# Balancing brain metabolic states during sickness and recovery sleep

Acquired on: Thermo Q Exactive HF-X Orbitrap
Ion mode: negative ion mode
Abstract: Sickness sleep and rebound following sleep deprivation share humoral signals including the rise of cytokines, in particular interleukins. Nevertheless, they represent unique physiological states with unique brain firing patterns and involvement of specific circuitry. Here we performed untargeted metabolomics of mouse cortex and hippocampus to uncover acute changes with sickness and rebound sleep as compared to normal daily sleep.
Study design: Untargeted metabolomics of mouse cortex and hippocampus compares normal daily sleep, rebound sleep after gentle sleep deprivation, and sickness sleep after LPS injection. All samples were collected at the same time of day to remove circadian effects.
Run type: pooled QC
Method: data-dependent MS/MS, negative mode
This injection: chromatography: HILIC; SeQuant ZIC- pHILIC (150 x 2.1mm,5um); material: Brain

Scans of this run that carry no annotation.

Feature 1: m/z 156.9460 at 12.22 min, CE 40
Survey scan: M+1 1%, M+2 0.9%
[
    156.946 913
    138.935 11
    78.959 999
]

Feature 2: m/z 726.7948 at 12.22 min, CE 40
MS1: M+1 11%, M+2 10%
[
    581.632 11
    550.831 234
    390.815 11
    374.867 999
    356.856 427
    338.858 70
    337.072 11
    278.868 240
    276.889 100
    228.874 40
    216.913 12
    174.956 11
    156.946 119
    78.959 87
]

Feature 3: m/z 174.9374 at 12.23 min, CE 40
[
    156.946 999
    78.959 447
]

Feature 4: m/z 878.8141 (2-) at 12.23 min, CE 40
[
    702.846 11
    526.884 177
    350.921 496
    228.392 12
    174.957 999
    156.946 439
]

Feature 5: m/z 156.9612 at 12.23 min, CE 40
[
    138.936 14
    78.959 999
]

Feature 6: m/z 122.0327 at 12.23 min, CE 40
[
    122.033 811
    94.038 421
    94.029 999
    66.035 382
    64.088 111
]

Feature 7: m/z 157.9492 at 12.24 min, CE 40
[
    157.950 771
    139.939 12
    80.963 59
    79.963 82
    78.959 999
]

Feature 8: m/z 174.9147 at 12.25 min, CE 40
[
    156.946 999
    78.959 419
]

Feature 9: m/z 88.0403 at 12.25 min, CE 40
[
    88.040 474
    80.963 930
    78.959 999
]

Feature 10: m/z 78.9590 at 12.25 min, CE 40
[
    78.959 999
]

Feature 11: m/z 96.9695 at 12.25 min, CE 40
[
    96.969 169
    80.963 21
    78.959 999
]

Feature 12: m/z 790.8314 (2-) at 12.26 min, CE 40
[
    1148.922 12
    572.673 13
    526.885 139
    351.924 14
    350.921 403
    251.870 12
    174.957 999
    156.946 433
]

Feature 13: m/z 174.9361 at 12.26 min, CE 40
[
    156.946 999
    78.959 417
]

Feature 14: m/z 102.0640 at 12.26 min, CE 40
[
    102.064 999
    73.029 402
]

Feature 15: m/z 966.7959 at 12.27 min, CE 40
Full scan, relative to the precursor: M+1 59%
[
    526.885 120
    461.122 13
    350.969 20
    350.921 386
    304.306 16
    304.258 20
    174.957 999
    156.946 502
    123.028 11
    78.959 103
]

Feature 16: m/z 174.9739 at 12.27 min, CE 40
[
    156.946 999
    78.959 434
]

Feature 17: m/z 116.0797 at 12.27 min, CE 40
[
    116.080 181
    99.926 999
    73.029 50
    66.975 15
]

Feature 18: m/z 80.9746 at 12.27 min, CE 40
[
    80.975 960
    78.959 999
    63.997 13
    62.964 73
]

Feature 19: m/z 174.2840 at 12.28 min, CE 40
[
    156.946 999
    78.959 397
]

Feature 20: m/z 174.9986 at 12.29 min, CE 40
[
    156.946 999
    78.959 424
]

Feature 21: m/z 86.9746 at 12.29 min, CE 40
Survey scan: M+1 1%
[
    78.959 999
    76.980 14
]

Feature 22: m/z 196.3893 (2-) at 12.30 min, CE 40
[
    313.820 98
    312.821 23
    296.859 14
    296.806 12
    294.813 17
    254.895 17
    236.885 16
    233.011 13
    187.910 34
    178.928 22
    178.884 91
    156.946 49
    127.088 10
    116.929 40
    78.959 999
    69.350 11
]

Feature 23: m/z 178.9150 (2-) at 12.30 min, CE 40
[
    304.273 21
    292.050 16
    278.872 182
    260.862 44
    230.790 28
    201.769 19
    196.895 628
    161.045 238
    160.955 26
    159.030 28
    141.019 27
    135.045 33
    134.913 119
    125.025 45
    121.030 21
    117.019 50
    113.993 15
    108.934 200
    101.024 34
    99.009 69
    97.029 38
    90.924 194
    89.025 20
    87.009 255
    85.030 62
    83.013 17
    80.963 20
    78.959 999
    73.029 31
    72.690 18
    72.685 16
    71.014 37
    66.369 15
    65.078 14
    63.215 15
    59.014 33
]

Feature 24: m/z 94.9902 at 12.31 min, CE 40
[
    94.990 609
    78.959 879
    76.970 999
]

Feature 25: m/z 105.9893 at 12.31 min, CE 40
[
    105.989 109
    103.935 28
    78.959 362
    59.996 999
]

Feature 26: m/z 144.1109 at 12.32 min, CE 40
[
    144.111 999
    101.060 96
    99.926 561
]

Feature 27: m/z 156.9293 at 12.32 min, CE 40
[
    138.935 14
    78.959 999
]

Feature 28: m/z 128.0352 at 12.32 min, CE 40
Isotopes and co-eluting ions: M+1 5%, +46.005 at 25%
[
    128.035 999
    82.030 24
    68.697 11
    67.744 11
]

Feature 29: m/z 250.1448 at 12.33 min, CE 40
[
    250.145 999
    235.122 18
    234.112 24
    231.874 99
    218.118 34
    216.850 47
    179.058 49
    178.051 119
    178.022 15
    78.963 15
    78.959 77
    65.987 14
]

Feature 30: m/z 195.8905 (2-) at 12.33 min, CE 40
[
    382.514 29
    321.001 27
    316.431 28
    313.821 191
    312.821 136
    295.809 32
    294.811 108
    187.412 27
    186.912 60
    177.895 40
    177.341 25
    156.946 37
    106.247 31
    78.959 999
    72.369 24
    69.002 28
    54.794 22
]

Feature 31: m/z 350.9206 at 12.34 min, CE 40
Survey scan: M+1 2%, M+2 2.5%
[
    228.800 17
    228.773 15
    174.957 999
    156.946 574
    78.959 133
]

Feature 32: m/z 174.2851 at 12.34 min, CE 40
[
    156.946 999
    78.959 439
]

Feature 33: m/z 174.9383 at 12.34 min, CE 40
[
    156.946 999
    156.923 11
    78.959 438
]

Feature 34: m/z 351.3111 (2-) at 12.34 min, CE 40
[
    228.869 12
    174.957 999
    156.946 629
    78.959 102
]

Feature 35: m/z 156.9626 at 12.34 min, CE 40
[
    138.935 14
    78.959 999
]

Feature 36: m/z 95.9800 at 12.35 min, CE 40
[
    95.980 385
    78.959 853
    77.970 999
]

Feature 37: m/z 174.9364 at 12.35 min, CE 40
[
    156.946 999
    78.959 474
]

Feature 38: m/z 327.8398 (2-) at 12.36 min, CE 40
[
    338.857 75
    327.840 999
    304.288 65
    289.346 107
    288.847 516
    99.366 51
    84.656 56
    78.959 222
    51.409 49
]

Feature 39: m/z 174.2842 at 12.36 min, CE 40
[
    156.946 999
    78.959 460
]

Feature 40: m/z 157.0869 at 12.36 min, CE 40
[
    138.936 12
    78.959 999
]
